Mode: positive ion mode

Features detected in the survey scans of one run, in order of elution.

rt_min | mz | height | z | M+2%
17.46 | 572.508 | 4.8e1 | - | -
17.46 | 732.711 | 4.4e1 | - | -
17.46 | 571.493 | 4.4e1 | - | -
17.46 | 655.575 | 4.4e1 | - | -
17.46 | 802.772 | 4.2e1 | - | -
17.46 | 425.355 | 3.0e1 | - | -
17.47 | 637.615 | 6.3e1 | - | -
17.47 | 641.555 | 4.8e1 | - | -
17.47 | 625.513 | 2.7e1 | - | -
17.48 | 692.681 | 6.5e1 | - | -
17.48 | 563.526 | 6.4e1 | - | -
17.48 | 569.577 | 5.2e1 | - | -
17.48 | 498.492 | 4.5e1 | - | -
17.48 | 103.957 | 2.4e1 | - | -
17.48 | 530.830 | 2.2e1 | - | -
17.49 | 663.643 | 6.5e1 | - | -
17.49 | 615.547 | 5.4e1 | - | -
17.49 | 533.473 | 4.3e1 | - | -
17.49 | 523.502 | 3.4e1 | - | -
17.49 | 482.451 | 3.4e1 | - | -
17.49 | 605.888 | 3.2e1 | - | -
17.49 | 468.447 | 2.6e1 | - | -
17.49 | 727.632 | 2.1e1 | - | -
17.49 | 1042.793 | 1.7e1 | - | -
17.49 | 1142.682 | 1.4e1 | - | -
17.50 | 565.531 | 6.7e1 | - | -
17.50 | 656.597 | 6.5e1 | - | -
17.50 | 561.505 | 5.8e1 | - | -
17.50 | 675.626 | 5.6e1 | - | -
17.50 | 625.642 | 4.7e1 | - | -
17.50 | 406.323 | 3.9e1 | - | -
17.50 | 707.705 | 3.5e1 | - | -
17.50 | 683.608 | 3.1e1 | - | -
17.50 | 243.936 | 2.4e1 | - | -
17.50 | 520.473 | 6.0e1 | 1 | -
17.50 | 698.651 | 4.9e1 | - | -
17.50 | 559.487 | 4.4e1 | - | -
17.50 | 509.471 | 3.7e1 | - | -
17.50 | 129.985 | 3.4e1 | - | -
17.50 | 545.472 | 2.7e1 | - | -
17.50 | 761.747 | 1.9e1 | - | -
17.51 | 577.530 | 6.5e1 | - | -
17.51 | 115.084 | 6.3e1 | - | -
17.51 | 584.597 | 5.2e1 | - | -
17.51 | 763.499 | 4.2e1 | - | -
17.51 | 528.532 | 3.4e1 | - | -
17.51 | 711.617 | 2.8e1 | - | -
17.51 | 751.517 | 2.3e1 | - | -
17.51 | 503.417 | 2.2e1 | - | -
17.52 | 686.640 | 6.7e1 | - | -
17.52 | 482.466 | 3.5e1 | - | -
17.52 | 666.790 | 3.2e1 | - | -
17.52 | 557.582 | 2.1e1 | - | -
17.52 | 414.254 | 1.2e1 | - | -
17.53 | 628.565 | 6.3e1 | - | -
17.53 | 682.615 | 5.2e1 | - | -
17.53 | 639.648 | 4.7e1 | - | -
17.53 | 496.481 | 4.3e1 | - | -
17.53 | 710.644 | 3.7e1 | - | -
17.53 | 736.734 | 3.2e1 | - | -
17.53 | 478.427 | 2.2e1 | - | -
17.53 | 768.713 | 2.0e1 | - | -
17.54 | 680.690 | 5.1e1 | - | -
17.54 | 712.646 | 4.5e1 | - | -
17.54 | 557.450 | 3.7e1 | - | -
17.54 | 514.520 | 3.3e1 | - | -
17.54 | 760.766 | 2.9e1 | - | -
17.55 | 546.486 | 6.2e1 | - | -
17.55 | 551.521 | 5.7e1 | - | -
17.55 | 598.620 | 5.0e1 | - | -
17.55 | 535.492 | 4.6e1 | - | -
17.55 | 556.573 | 4.1e1 | - | -
17.55 | 521.470 | 3.7e1 | - | -
17.55 | 506.456 | 3.7e1 | - | -
17.55 | 532.483 | 3.5e1 | - | -
17.55 | 480.435 | 3.3e1 | - | -
17.55 | 447.901 | 2.6e1 | - | -
17.55 | 569.452 | 1.6e1 | - | -
17.56 | 720.711 | 4.2e1 | - | -
17.56 | 464.413 | 2.0e1 | - | -
17.57 | 549.510 | 5.4e1 | - | -
17.57 | 583.596 | 4.7e1 | - | -
17.57 | 401.932 | 3.5e1 | - | -
17.57 | 456.442 | 1.5e1 | - | -
17.58 | 642.576 | 5.2e1 | - | -
17.58 | 718.685 | 4.4e1 | - | -
17.58 | 478.437 | 2.3e1 | - | -
17.58 | 756.705 | 2.2e1 | - | -
17.58 | 468.439 | 2.1e1 | - | -
17.58 | 107.964 | 1.9e1 | - | -
17.59 | 732.719 | 5.0e1 | - | -
17.59 | 627.543 | 4.1e1 | - | -
17.59 | 482.459 | 3.0e1 | - | -
17.60 | 413.270 | 5.8e1 | - | -
17.60 | 802.776 | 5.2e1 | - | -
17.60 | 677.674 | 3.7e1 | - | -
17.60 | 597.607 | 3.7e1 | - | -
17.60 | 653.667 | 3.1e1 | - | -
17.60 | 583.874 | 2.4e1 | - | -
17.60 | 399.304 | 1.9e1 | - | -
17.61 | 633.605 | 5.9e1 | - | -
17.61 | 661.630 | 5.7e1 | - | -
17.61 | 102.125 | 4.1e1 | - | -
17.61 | 655.581 | 3.9e1 | - | -
17.61 | 719.836 | 3.8e1 | - | -
17.61 | 326.877 | 2.5e1 | - | -
17.61 | 623.600 | 6.9e1 | - | -
17.61 | 157.079 | 5.0e1 | - | -
17.61 | 657.587 | 5.0e1 | - | -
17.61 | 673.641 | 4.4e1 | - | -
17.61 | 1142.721 | 2.6e1 | - | -
17.62 | 704.684 | 5.8e1 | - | -
17.62 | 673.866 | 4.1e1 | - | -
17.62 | 712.673 | 3.2e1 | - | -
17.62 | 1210.696 | 2.7e1 | - | -
17.62 | 143.066 | 2.0e1 | - | -
17.62 | 1195.738 | 1.6e1 | - | -
17.63 | 652.662 | 6.2e1 | - | -
17.63 | 645.605 | 4.7e1 | - | -
17.63 | 1246.744 | 4.2e1 | - | -
17.63 | 741.866 | 3.9e1 | - | -
17.63 | 558.492 | 3.6e1 | - | -
17.63 | 492.434 | 3.0e1 | - | -
17.63 | 515.870 | 2.3e1 | - | -
17.63 | 940.802 | 1.9e1 | - | -
17.63 | 1076.757 | 1.9e1 | - | -
17.63 | 598.824 | 1.6e1 | - | -
17.63 | 393.290 | 1.5e1 | - | -
17.64 | 1110.772 | 6.5e1 | - | -
17.64 | 469.919 | 4.9e1 | - | -
17.64 | 1178.762 | 4.8e1 | - | -
17.64 | 679.676 | 4.5e1 | - | -
17.64 | 421.326 | 4.4e1 | - | -
17.64 | 855.821 | 3.0e1 | - | -
17.65 | 700.671 | 4.7e1 | - | -
17.65 | 511.496 | 3.5e1 | - | -
17.65 | 541.543 | 3.4e1 | - | -
17.65 | 651.851 | 2.6e1 | - | -
17.65 | 748.729 | 2.5e1 | - | -
17.65 | 105.951 | 2.2e1 | - | -
17.66 | 413.263 | 4.8e1 | - | -
17.66 | 1314.719 | 3.7e1 | - | -
17.66 | 1006.752 | 3.4e1 | - | -
17.66 | 786.797 | 3.0e1 | - | -
17.66 | 719.847 | 2.5e1 | - | -
17.66 | 480.445 | 2.5e1 | - | -
17.66 | 1346.660 | 2.3e1 | - | -
17.66 | 1482.662 | 1.5e1 | - | -
17.66 | 633.595 | 6.6e1 | - | -
17.66 | 569.570 | 4.3e1 | - | -
17.66 | 945.830 | 3.2e1 | - | -
17.66 | 1278.682 | 2.6e1 | - | -
17.66 | 907.804 | 1.7e1 | - | -
17.67 | 671.617 | 4.5e1 | - | -
17.67 | 720.724 | 3.4e1 | - | -
17.67 | 514.512 | 2.9e1 | - | -
17.67 | 686.428 | 2.8e1 | - | -
17.68 | 567.550 | 5.7e1 | - | -
17.68 | 549.503 | 4.6e1 | - | -
17.68 | 572.505 | 4.5e1 | - | -
17.68 | 532.479 | 4.1e1 | - | -
17.68 | 712.652 | 3.3e1 | 1 | -
17.68 | 639.523 | 3.1e1 | - | -
17.68 | 518.464 | 3.0e1 | - | -
17.68 | 527.522 | 2.7e1 | - | -
17.68 | 745.707 | 1.9e1 | - | -
17.68 | 542.448 | 1.6e1 | - | -
17.69 | 690.678 | 6.8e1 | - | -
17.69 | 584.590 | 4.8e1 | - | -
17.69 | 760.741 | 3.5e1 | - | -
17.69 | 537.904 | 3.4e1 | - | -
17.69 | 393.297 | 2.7e1 | - | -
17.70 | 678.668 | 6.7e1 | - | -
17.70 | 682.638 | 6.2e1 | - | -
17.70 | 157.081 | 5.1e1 | - | -
17.70 | 655.576 | 4.2e1 | - | -
17.70 | 741.860 | 4.0e1 | - | -
17.70 | 545.465 | 2.7e1 | - | -
17.70 | 517.440 | 2.5e1 | - | -
17.70 | 635.874 | 1.6e1 | - | -
17.71 | 406.326 | 3.7e1 | - | -
17.71 | 491.430 | 2.2e1 | - | -
17.72 | 663.639 | 6.6e1 | - | -
17.72 | 629.566 | 6.0e1 | - | -
17.72 | 938.738 | 3.6e1 | - | -
17.72 | 521.464 | 3.4e1 | - | -
17.72 | 478.428 | 2.4e1 | - | -
17.72 | 752.710 | 2.0e1 | - | -
17.72 | 570.583 | 4.9e1 | - | -
17.72 | 742.694 | 3.2e1 | - | -
17.72 | 515.878 | 1.8e1 | - | -
17.73 | 553.542 | 6.0e1 | - | -
17.73 | 656.599 | 5.7e1 | - | -
17.73 | 718.695 | 4.6e1 | - | -
17.73 | 498.490 | 4.0e1 | - | -
17.73 | 558.503 | 3.6e1 | - | -
17.73 | 855.796 | 2.4e1 | - | -
17.73 | 495.462 | 2.3e1 | - | -
17.73 | 472.473 | 1.7e1 | - | -
17.74 | 643.577 | 6.3e1 | - | -
17.74 | 508.479 | 6.1e1 | - | -
17.74 | 601.523 | 5.2e1 | - | -
17.74 | 720.715 | 4.5e1 | - | -
17.74 | 699.614 | 4.5e1 | - | -
17.74 | 573.498 | 4.3e1 | - | -
17.74 | 500.502 | 2.6e1 | - | -
17.74 | 475.386 | 2.3e1 | - | -
17.75 | 539.520 | 5.6e1 | - | -
17.75 | 510.489 | 5.6e1 | - | -
17.75 | 520.477 | 5.5e1 | - | -
17.75 | 759.708 | 2.4e1 | - | -
17.75 | 493.445 | 2.0e1 | - | -
17.75 | 479.418 | 1.9e1 | - | -
17.76 | 589.531 | 6.6e1 | - | -
17.76 | 587.515 | 5.9e1 | - | -
17.76 | 537.506 | 4.9e1 | - | -
17.76 | 641.554 | 4.7e1 | - | -
17.76 | 532.470 | 4.5e1 | - | -
17.76 | 663.445 | 2.8e1 | - | -
17.76 | 687.427 | 2.2e1 | - | -
17.76 | 747.748 | 1.9e1 | - | -
17.76 | 991.774 | 1.6e1 | - | -
17.77 | 704.685 | 6.4e1 | - | -
17.77 | 684.623 | 6.3e1 | - | -
17.77 | 575.519 | 5.9e1 | - | -
17.77 | 561.502 | 5.6e1 | - | -
17.77 | 675.635 | 5.5e1 | - | -
17.77 | 496.474 | 4.5e1 | - | -
17.77 | 506.448 | 3.3e1 | - | -
17.77 | 543.450 | 3.2e1 | - | -
17.77 | 601.533 | 6.3e1 | - | -
17.77 | 600.535 | 5.5e1 | - | -
17.77 | 528.531 | 3.0e1 | - | -
17.77 | 663.463 | 2.5e1 | - | -
17.78 | 492.443 | 2.8e1 | - | -
17.79 | 657.598 | 5.7e1 | - | -
17.79 | 700.650 | 5.6e1 | - | -
17.79 | 699.632 | 3.6e1 | - | -
17.79 | 143.065 | 1.6e1 | - | -
17.80 | 597.626 | 4.8e1 | - | -
17.81 | 683.617 | 4.6e1 | - | -
17.82 | 488.806 | 6.1e1 | - | -
17.82 | 462.809 | 5.8e1 | - | -
17.82 | 121.956 | 5.6e1 | - | -
17.82 | 378.793 | 4.8e1 | - | -
17.83 | 180.968 | 3.9e1 | - | -
17.83 | 108.962 | 2.4e1 | - | -
17.83 | 158.000 | 4.4e1 | - | -
17.83 | 370.824 | 4.1e1 | - | -
17.83 | 479.703 | 4.0e1 | - | -
17.83 | 214.895 | 2.5e1 | - | -
17.83 | 427.774 | 1.9e1 | - | -
17.83 | 395.802 | 1.9e1 | - | -
17.84 | 126.965 | 5.9e1 | - | -
17.84 | 124.954 | 3.1e1 | - | -
17.84 | 130.006 | 2.0e1 | - | -
17.85 | 109.019 | 1.8e1 | - | -
17.86 | 156.963 | 3.9e1 | - | -
17.86 | 163.992 | 3.2e1 | - | -
17.87 | 253.899 | 3.3e1 | - | -
17.88 | 239.885 | 6.4e1 | - | -
17.88 | 294.864 | 3.2e1 | - | -
17.88 | 133.925 | 5.2e1 | - | -
17.89 | 201.973 | 6.7e1 | - | -
17.89 | 152.997 | 2.4e1 | - | -
17.89 | 176.963 | 1.6e1 | - | -
17.89 | 253.833 | 1.5e1 | - | -
17.90 | 320.867 | 6.1e1 | - | -
17.90 | 277.863 | 2.7e1 | - | -
17.90 | 174.954 | 2.6e1 | - | -
17.90 | 102.507 | 1.0e1 | - | -
17.91 | 203.962 | 2.7e1 | - | -
17.92 | 453.776 | 5.1e1 | - | -
17.92 | 163.987 | 3.8e1 | - | -
17.92 | 304.888 | 3.8e1 | - | -
17.92 | 143.956 | 3.2e1 | - | -
17.92 | 109.015 | 2.4e1 | - | -
17.92 | 151.946 | 1.8e1 | - | -
17.92 | 593.638 | 1.3e1 | - | -
17.92 | 508.697 | 1.1e1 | - | -
17.93 | 183.984 | 2.0e1 | - | -
17.93 | 494.796 | 1.9e1 | - | -
17.94 | 156.966 | 5.1e1 | - | -
17.94 | 459.729 | 1.6e1 | - | -
17.94 | 125.959 | 1.3e1 | - | -
17.94 | 171.992 | 6.1e1 | - | -
17.94 | 155.984 | 2.9e1 | - | -
17.95 | 455.768 | 4.1e1 | - | -
17.95 | 146.976 | 2.9e1 | - | -
17.95 | 405.785 | 1.6e1 | - | -
17.96 | 236.942 | 3.1e1 | - | -
17.96 | 679.565 | 1.1e1 | - | -
17.97 | 426.841 | 2.2e1 | - | -
17.97 | 133.968 | 1.9e1 | - | -
17.97 | 122.962 | 1.4e1 | - | -
17.97 | 284.354 | 1.1e1 | - | -
17.97 | 537.715 | 1.1e1 | - | -
17.98 | 147.966 | 6.5e1 | - | -
17.98 | 153.950 | 2.2e1 | - | -
17.98 | 683.552 | 1.4e1 | - | -
17.98 | 148.468 | 1.0e1 | - | -
17.99 | 134.477 | 1.9e1 | - | -
17.99 | 306.864 | 1.6e1 | - | -
17.99 | 248.889 | 1.3e1 | - | -
17.99 | 579.655 | 1.2e1 | - | -
17.99 | 238.933 | 1.2e1 | - | -
17.99 | 491.725 | 9.1e0 | - | -
17.99 | 210.920 | 5.4e1 | - | -
17.99 | 386.827 | 4.8e1 | - | -
17.99 | 146.975 | 2.9e1 | - | -
17.99 | 241.383 | 1.4e1 | - | -
17.99 | 124.956 | 1.3e1 | - | -
17.99 | 547.727 | 1.3e1 | - | -
17.99 | 554.706 | 1.2e1 | - | -
18.00 | 117.934 | 3.1e1 | - | -
18.00 | 144.982 | 3.0e1 | - | -
18.01 | 338.839 | 6.8e1 | - | -
18.01 | 143.959 | 3.7e1 | - | -
18.01 | 468.752 | 1.6e1 | - | -
18.01 | 308.845 | 1.5e1 | - | -
18.02 | 310.844 | 5.2e1 | - | -
18.02 | 410.766 | 3.7e1 | - | -
18.02 | 259.876 | 2.7e1 | - | -
18.02 | 503.751 | 2.6e1 | - | -
18.02 | 125.468 | 2.3e1 | - | -
18.02 | 125.965 | 2.3e1 | - | -
18.02 | 173.944 | 1.7e1 | - | -
18.02 | 108.955 | 8.2e0 | - | -
18.03 | 305.862 | 5.6e1 | - | -
18.03 | 185.957 | 4.8e1 | - | -
18.03 | 303.877 | 2.9e1 | - | -
18.03 | 131.970 | 2.6e1 | - | -
18.03 | 363.789 | 2.3e1 | - | -
18.03 | 145.978 | 1.5e1 | - | -
18.04 | 133.968 | 2.4e1 | - | -
18.04 | 533.660 | 1.5e1 | - | -
18.04 | 574.662 | 1.1e1 | - | -
18.05 | 263.863 | 2.5e1 | - | -
18.05 | 133.972 | 2.4e1 | - | -
18.05 | 103.956 | 1.5e1 | - | -
18.05 | 152.995 | 1.4e1 | - | -
18.05 | 420.781 | 9.8e0 | - | -
18.05 | 165.445 | 4.8e1 | - | -
18.05 | 171.990 | 4.3e1 | - | -
18.05 | 126.958 | 2.1e1 | - | -
18.05 | 496.705 | 1.0e1 | - | -
18.06 | 185.914 | 2.8e1 | - | -
18.06 | 131.931 | 1.6e1 | - | -
18.06 | 290.879 | 9.1e0 | - | -
18.07 | 249.383 | 2.4e1 | - | -
18.07 | 416.770 | 1.6e1 | - | -
18.08 | 127.453 | 1.2e1 | - | -
18.08 | 200.996 | 1.0e1 | - | -
18.09 | 115.967 | 4.2e1 | - | -
18.09 | 195.916 | 1.8e1 | - | -
18.09 | 480.734 | 9.1e0 | - | -
18.10 | 305.867 | 4.6e1 | - | -
18.10 | 386.821 | 3.5e1 | - | -
18.10 | 275.884 | 3.1e1 | - | -
18.10 | 131.926 | 2.3e1 | - | -
18.10 | 144.932 | 1.9e1 | - | -
18.10 | 125.964 | 1.3e1 | - | -
18.10 | 115.963 | 4.2e1 | - | -
18.10 | 241.885 | 2.8e1 | - | -
18.10 | 288.888 | 1.3e1 | - | -
18.10 | 117.962 | 1.3e1 | - | -
18.11 | 203.397 | 8.7e0 | - | -
18.12 | 410.764 | 3.1e1 | - | -
18.12 | 422.760 | 1.2e1 | - | -
18.13 | 293.844 | 6.1e1 | - | -
18.13 | 140.960 | 2.0e1 | - | -
18.14 | 139.963 | 6.4e1 | - | -
18.15 | 259.887 | 2.8e1 | - | -
18.15 | 100.508 | 2.0e1 | - | -
18.16 | 234.942 | 5.8e1 | - | -
18.16 | 165.443 | 3.4e1 | - | -
18.16 | 117.957 | 2.3e1 | - | -
18.16 | 241.878 | 2.1e1 | - | -
18.16 | 299.854 | 1.4e1 | - | -
18.16 | 361.783 | 1.2e1 | - | -
18.16 | 203.391 | 1.0e1 | - | -
18.17 | 143.956 | 4.5e1 | - | -
18.17 | 310.840 | 3.9e1 | - | -
18.17 | 244.866 | 2.2e1 | - | -
18.17 | 515.676 | 8.1e0 | - | -
18.19 | 153.940 | 2.2e1 | - | -
18.20 | 249.383 | 1.0e1 | - | -
18.21 | 262.865 | 1.5e1 | - | -
18.21 | 275.882 | 3.2e1 | - | -
18.21 | 386.821 | 1.5e1 | - | -
18.21 | 144.935 | 1.5e1 | - | -
18.21 | 185.915 | 1.3e1 | - | -
18.21 | 312.850 | 8.1e0 | - | -
18.21 | 139.016 | 7.7e0 | - | -
18.22 | 115.966 | 3.4e1 | - | -
18.22 | 146.937 | 1.4e1 | - | -
18.22 | 144.927 | 1.3e1 | - | -
18.23 | 338.844 | 4.4e1 | - | -
18.25 | 140.993 | 8.1e0 | - | -
18.26 | 459.738 | 8.1e0 | - | -
